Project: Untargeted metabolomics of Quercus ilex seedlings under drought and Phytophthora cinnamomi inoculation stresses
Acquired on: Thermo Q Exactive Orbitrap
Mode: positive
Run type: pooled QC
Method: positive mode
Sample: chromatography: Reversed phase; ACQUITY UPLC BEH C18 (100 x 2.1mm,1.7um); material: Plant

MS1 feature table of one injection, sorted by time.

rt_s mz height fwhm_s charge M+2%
29 105.0545 2.6e6 5 - -
29 185.0434 2.4e6 6 - -
29 194.1020 2.3e6 3 - -
29 91.0388 2.3e6 47 - -
29 169.0493 2.2e6 5 - -
29 155.0336 1.8e6 7 - -
29 247.0797 1.8e6 6 - -
29 208.0811 1.6e6 4 - -
29 191.0658 1.5e6 3 - -
29 357.1386 8.6e6 2 - -
29 395.1153 8.2e6 5 - -
29 264.0709 6.7e6 3 - -
29 379.1205 6.4e6 4 - -
29 149.0442 5.5e6 5 - -
29 113.0231 5.3e6 6 - -
29 218.1019 5.3e6 3 - -
29 117.0674 5.1e6 3 - -
29 113.0706 4.4e6 3 - -
29 272.0873 4.4e6 2 - -
29 103.0387 4.3e6 9 - -
29 296.1335 4.2e6 3 - -
29 268.1028 3.8e6 6 - -
29 287.0790 3.7e6 2 - -
29 333.1369 3.3e6 3 - -
29 141.0544 3.2e6 6 - -
29 125.0231 3.0e6 6 - -
29 162.1121 2.9e6 3 - -
29 186.0757 2.8e6 5 - -
29 174.0393 2.8e6 3 - -
29 199.0708 2.8e6 3 - -
29 161.0917 2.6e6 3 - -
29 355.1231 2.5e6 2 - -
29 205.0816 2.5e6 4 - -
29 144.0653 2.4e6 4 - -
29 248.1124 2.1e6 3 - -
29 257.0687 2.1e6 3 - -
29 326.1441 1.9e6 4 - -
29 377.1047 1.8e6 5 - -
29 161.0441 1.7e6 7 - -
29 287.1233 1.7e6 2 - -
29 75.0439 1.4e6 6 - -
29 216.0863 1.1e6 6 - -
29 131.0336 1.0e6 8 - -
29 227.0906 1.0e6 6 - -
29 285.1178 9.8e5 3 - -
30 113.0594 8.6e6 4 - -
30 149.0805 8.2e6 3 - -
30 183.0682 7.4e6 4 - -
30 162.0757 6.3e6 6 - -
30 150.0770 5.5e6 3 - -
30 133.0493 5.2e6 10 - -
30 167.0910 5.1e6 4 - -
30 253.1026 5.0e6 3 - -
30 93.0333 3.9e6 3 - -
30 156.0652 3.5e6 5 - -
30 199.0634 3.2e6 3 - -
30 497.0916 3.2e6 3 - -
30 220.1176 3.1e6 4 - -
30 197.0475 3.0e6 3 - -
30 190.1070 3.0e6 3 - -
30 219.0971 2.8e6 4 - -
30 238.0917 2.5e6 6 - -
30 192.0499 2.3e6 4 - -
30 265.0913 2.2e6 5 - -
30 181.0525 2.1e6 4 - -
30 167.0362 1.8e6 3 - -
30 161.0805 1.6e6 5 - -
30 303.0130 1.6e6 3 - -
30 249.0713 1.6e6 2 - -
30 189.1232 1.5e6 3 - -
30 307.0955 1.5e6 4 - -
30 233.1127 1.4e6 4 - -
30 335.0390 1.4e6 3 - -
30 179.0909 1.3e6 3 - -
30 140.0700 1.2e6 12 - -
30 305.0652 1.2e6 4 - -
30 217.1179 1.1e6 3 - -
30 126.0548 9.8e5 7 - -
30 269.0689 9.0e5 3 - -
31 241.0737 4.3e6 4 - -
31 171.0650 3.6e6 4 - -
31 289.0690 3.4e6 3 - -
31 262.1280 2.7e6 3 - -
31 153.0543 2.6e6 5 - -
31 159.0650 2.3e6 3 - -
31 71.0489 1.9e6 6 - -
31 300.1438 1.9e6 4 - -
31 119.0336 1.8e6 6 - -
31 123.0472 1.7e6 4 - -
31 189.0758 1.5e6 2 - -
31 649.2176 1.5e6 4 - -
31 158.0921 1.3e6 6 - -
31 109.0316 9.1e5 4 - -
31 324.1286 8.7e5 4 - -
32 173.0554 6.4e6 4 - -
32 238.1281 6.3e6 5 - -
32 72.0806 6.2e6 4 - -
32 310.1492 5.1e6 4 - -
32 113.0343 4.4e6 4 - -
32 595.1438 3.7e6 4 1 -
32 158.0809 3.4e6 13 - -
32 131.0102 3.3e6 5 - -
32 298.1493 2.6e6 4 - -
32 172.0601 2.5e6 4 - -
32 226.1280 2.5e6 6 - -
32 228.1074 2.5e6 6 - -
32 307.0802 2.5e6 4 - -
32 160.0601 2.4e6 4 - -
32 206.0655 2.0e6 4 - -
32 79.0210 1.9e6 7 - -
32 245.0761 1.8e6 6 - -
32 328.1597 1.8e6 6 - -
32 426.0447 1.4e6 4 - -
32 115.0752 1.3e6 10 - -
32 293.0979 1.1e6 5 - -
32 188.0914 9.1e6 5 - -
32 344.1335 4.4e6 4 1 -
32 305.0840 4.0e6 7 - -
32 284.0984 2.7e6 4 - -
32 300.1285 2.5e6 8 - -
32 200.0550 1.7e6 4 - -
32 222.0605 1.5e6 4 - -
32 107.0701 1.5e6 11 - -
32 256.1386 1.5e6 5 - -
32 152.0565 1.4e6 6 - -
32 177.0057 1.1e6 4 - -
32 339.1066 1.0e6 3 - -
32 236.0761 8.4e5 4 - -
33 345.0791 3.7e6 7 1 -
33 340.1233 3.7e6 6 1 -
33 211.0633 2.8e6 4 - -
33 189.0728 2.4e6 4 - -
33 291.9871 1.9e6 5 - -
33 219.1336 8.7e5 15 - -
34 159.0628 6.6e6 7 - -
34 173.0414 1.4e6 5 - -
34 321.9614 1.1e6 3 - -
35 89.0595 6.4e6 9 1 -
35 322.1122 1.9e6 5 - -
35 233.9453 1.6e6 4 - -
35 205.9870 1.3e6 5 - -
35 316.1598 9.9e5 8 - -
38 123.0551 3.3e6 10 1 -
38 102.1275 2.4e6 5 - -
38 500.1027 1.1e6 10 1 -
39 229.1544 6.6e6 6 - -
40 139.0388 6.7e6 21 - -
40 227.0158 1.1e6 5 - -
41 143.0677 4.7e6 11 1 -
41 85.0646 4.2e6 14 1 -
41 103.0752 1.9e6 13 - -
41 149.0023 1.8e6 174 - -
41 121.0857 1.0e6 12 - -
42 129.0180 5.6e6 13 1 -
42 147.0285 3.3e6 13 - -
42 139.0024 3.2e6 7 - -
42 175.0233 2.8e6 7 - -
42 150.0773 2.1e6 6 - -
42 193.0342 1.9e6 13 - -
42 119.0188 1.4e6 175 1 -
42 196.0576 1.3e6 12 - -
42 210.0605 6.0e6 13 - -
42 291.9509 2.4e6 7 - -
42 241.1542 2.3e6 14 1 -
42 111.0075 1.4e6 8 - -
42 157.0130 1.2e6 7 - -
42 121.0074 9.3e5 159 - -
43 152.0704 3.4e6 6 - -
43 275.0734 2.5e6 6 - -
44 332.1335 6.8e6 6 1 -
44 102.9701 1.8e6 24 - -
45 259.0921 3.5e6 6 1 -
45 152.0316 3.3e6 12 - -
45 260.9927 8.8e5 7 - -
46 245.0764 8.4e5 8 - -
48 195.0862 2.2e6 14 - -
48 212.1126 9.2e5 10 - -
48 184.0603 9.1e5 14 - -
49 240.1438 4.0e6 8 1 -
49 177.0754 2.3e6 23 1 -
49 376.1597 1.3e6 6 1 -
50 123.0438 4.0e6 18 1 -
50 119.0490 1.9e6 15 - -
50 147.0438 2.3e6 17 1 -
50 140.0704 9.4e5 9 - -
51 207.0861 1.9e6 15 1 -
51 229.0679 1.8e6 10 - -
52 231.0836 7.1e6 14 1 -
52 101.0232 4.1e6 9 - -
52 226.1282 3.0e6 14 1 -
52 254.1595 1.1e6 8 - -
52 300.1439 1.1e6 10 - -
53 314.0915 1.2e6 7 - -
53 188.0551 1.1e6 11 - -
54 169.0467 2.9e6 11 1 -
55 74.0599 1.3e6 11 - -
55 171.0284 2.1e6 17 - -
55 186.0758 1.4e6 17 - -
56 143.0337 2.9e6 13 1 -
58 314.1442 9.4e5 14 - -
59 268.1037 3.5e6 9 1 -
59 129.0180 2.3e6 9 - -
59 161.0110 6.6e6 7 1 33
59 319.0996 1.6e6 14 - -
59 237.0864 8.9e5 11 - -
60 151.0388 1.3e6 12 - -
60 348.1285 8.7e5 9 - -
61 202.0708 1.8e6 15 1 -
61 649.2180 1.4e6 7 1 -
61 342.1155 1.4e6 9 1 -
62 86.0963 8.0e6 11 1 -
62 171.0287 3.1e6 8 - -
62 320.1337 9.6e5 12 - -
64 284.0987 4.4e6 7 1 76
64 302.0867 2.8e6 8 1 -
64 152.0565 2.0e6 8 - -
64 179.0700 6.7e6 19 1 -
64 137.0595 4.4e6 20 1 -
64 197.0807 1.7e6 19 1 -
64 212.0915 1.5e6 8 1 -
65 237.0730 4.5e6 7 1 -
66 102.9701 2.1e6 6 - -
67 611.1389 8.9e5 8 1 -
68 294.1544 3.8e6 15 1 -
68 184.0602 3.0e6 14 1 -
68 201.0730 1.9e6 11 1 -
69 153.0179 2.3e6 9 1 -
70 367.0631 2.4e6 8 1 -
70 210.0733 9.1e5 14 - -
71 188.0915 8.9e6 15 1 -
71 170.0809 2.4e6 15 1 -
72 192.1227 9.6e5 12 - -
73 220.0813 1.6e6 13 - -
73 120.9806 1.0e6 40 - -
73 935.0776 1.7e6 7 1 19
74 221.0917 1.9e6 10 1 -
77 131.0701 2.0e6 20 1 -
79 289.0890 1.5e6 15 1 -
79 275.1097 1.0e6 9 - -
81 115.0388 1.3e6 81 - -
81 120.9806 1.2e6 20 - -
81 153.0519 8.4e5 12 - -
81 267.0835 8.4e5 11 - -
82 227.0911 3.6e6 22 1 -
82 383.1443 3.2e6 8 1 -
82 150.9686 1.6e6 223 - -
83 867.2119 2.3e6 11 1 15
84 173.0778 1.7e6 16 - -
88 187.0077 1.1e6 150 - -
90 229.0315 8.4e5 15 - -
91 286.0918 3.1e6 14 1 -
91 158.0809 1.5e6 15 - -
91 236.1125 8.3e5 15 - -
93 166.0496 3.2e6 8 1 -
94 298.0918 1.2e6 13 - -
94 100.1119 9.8e5 9 - -
95 172.0965 1.0e6 19 - -
95 345.0812 4.8e6 9 1 -
95 172.9921 1.1e6 127 - -
102 156.0653 3.0e6 11 - -
104 120.9806 1.1e6 8 - -
104 149.9608 6.9e6 130 1 -
104 159.0129 3.4e6 158 - -
104 141.0520 1.8e6 8 - -
104 111.0231 1.5e6 143 - -
104 143.9588 1.4e6 158 - -
104 144.9973 1.1e6 125 - -
104 231.0835 9.2e5 13 - -
106 244.2016 9.7e5 9 - -
108 399.1256 2.2e6 10 1 -
108 179.0700 1.6e6 15 1 -
108 394.1703 1.4e6 7 1 -
108 167.0700 1.1e6 11 - -
108 152.0470 1.0e6 198 - -
108 171.0651 8.7e5 17 - -
110 137.0595 2.1e6 15 1 -
111 139.0387 4.6e6 39 - -
112 169.0493 1.0e6 31 - -
113 305.0652 4.9e6 14 1 5
113 103.0540 1.1e6 10 - -
115 161.9693 1.5e6 140 - -
117 129.0544 6.6e6 7 - -
117 116.9857 2.7e6 87 - -
117 319.0995 1.8e6 8 1 -
117 314.1441 1.0e6 9 - -
119 120.9660 1.1e6 140 - -
121 303.1046 1.2e6 11 1 -
122 139.0751 1.9e6 16 1 -
122 131.9502 1.1e6 141 - -
122 182.0287 9.4e5 147 - -
122 116.9717 8.7e5 139 - -
123 155.0337 9.1e5 104 - -
126 215.9478 9.8e5 116 - -
128 190.1434 1.1e6 14 - -
129 129.0544 6.3e6 4 - -
129 145.0857 5.7e6 12 1 -
129 167.0675 3.9e6 12 1 -
129 127.0751 2.1e6 13 1 -
129 103.0388 1.6e6 14 - -
130 229.9270 1.9e6 112 - -
130 328.1386 1.4e6 15 1 -
131 167.9713 2.0e6 128 - -
131 177.9556 1.7e6 128 - -
131 197.0806 4.9e6 8 1 -
131 209.0806 3.2e6 12 1 -
131 429.1361 2.5e6 10 1 -
131 227.0910 2.0e6 15 1 -
131 424.1807 1.6e6 9 1 -
131 191.9714 1.1e6 143 - -
132 171.0285 1.9e6 15 - -
133 172.9767 6.8e6 135 1 -
133 181.9869 4.2e6 166 - -
133 184.9852 1.7e6 152 - -
136 120.9806 1.1e6 81 - -
137 102.9701 2.4e6 127 - -
138 116.9857 3.2e6 20 - -
141 129.0544 5.9e6 9 - -
143 116.9857 3.0e6 5 - -
143 327.0706 2.2e6 7 1 -
143 113.9635 1.7e6 135 - -
143 153.0179 1.4e6 7 - -
144 141.9584 2.2e6 227 - -
144 159.9689 1.0e6 157 - -
147 200.0915 6.3e6 16 1 -
149 333.1151 1.0e6 16 1 -
149 203.1388 1.7e6 16 1 -
150 129.0544 5.6e6 7 - -
150 112.0755 1.4e6 16 - -
151 180.0628 5.6e6 15 1 -
152 185.0417 4.8e6 9 1 -
152 177.9920 1.7e6 162 - -
153 113.0595 2.0e6 10 - -
153 175.0362 1.5e6 10 - -
153 123.0438 1.5e6 11 - -
153 161.9810 1.4e6 171 - -
153 137.0595 1.4e6 11 1 -
153 153.0544 1.3e6 10 - -
153 153.0519 9.0e5 9 - -
154 129.0544 5.3e6 4 - -
154 355.0995 1.4e6 6 1 -
154 171.0651 1.3e6 7 - -
155 342.1154 9.9e5 18 - -
158 347.1308 1.2e6 7 - -
158 883.2068 1.1e6 8 - -
158 440.1334 9.0e5 4 - -
158 303.0860 4.5e6 5 1 -
159 141.0544 9.2e5 12 - -
160 220.1177 7.0e6 10 1 -
160 104.9632 2.9e6 173 - -
160 157.0832 1.7e6 8 - -
161 281.1064 3.8e6 5 1 -
162 200.0915 1.0e6 11 - -
163 134.9962 2.4e6 105 - -
163 817.1087 1.5e6 5 1 -
163 122.9737 9.8e5 171 - -
163 802.1091 8.9e5 6 1 -
164 471.0188 1.1e6 6 1 -
165 421.1674 9.8e5 6 1 -
166 453.1385 1.4e6 7 1 -
166 459.0891 1.3e6 6 1 -
166 301.0915 9.5e5 7 - -
167 437.1073 5.1e6 6 1 -
167 303.1047 1.1e6 9 1 -
168 443.1588 1.6e6 4 - -
170 482.1286 4.7e6 5 1 -
170 313.0550 4.4e6 5 1 -
170 487.0840 3.0e6 7 1 -
170 217.1043 2.0e6 10 - -
170 421.0759 1.9e6 4 1 -
170 753.1651 1.9e6 4 1 9
170 465.1021 1.9e6 6 1 -
170 770.1917 1.4e6 4 1 -
170 447.0915 1.3e6 6 1 -
170 195.1226 1.2e6 11 - -
170 775.1471 9.5e5 5 1 -
171 134.9962 2.7e6 12 - -
171 169.0493 2.3e6 8 1 -
172 635.0871 1.0e6 4 1 -
172 407.0965 8.4e5 12 1 -
172 145.0857 5.4e6 7 1 -
172 167.0675 3.2e6 7 1 -
172 127.0751 2.1e6 7 - -
172 190.1434 9.4e5 7 - -
174 235.0573 8.3e5 7 - -
175 213.0755 1.5e6 7 1 -
177 190.0859 8.3e5 8 - -
177 303.1046 2.7e6 7 1 -
177 883.2066 1.6e6 6 1 19
177 298.1493 1.4e6 7 1 -
177 326.1805 9.1e5 6 - -
178 368.0970 5.3e6 5 1 -
178 424.1740 8.5e5 7 1 -
179 157.0832 5.1e6 7 1 -
179 595.1437 2.6e6 5 1 -
181 404.1545 3.2e6 7 1 -
181 332.1334 1.7e6 7 1 -
182 440.1335 1.2e6 4 1 18
182 384.1143 1.2e6 5 - -
182 409.1459 9.7e5 7 - -
182 102.1275 2.1e6 7 - -
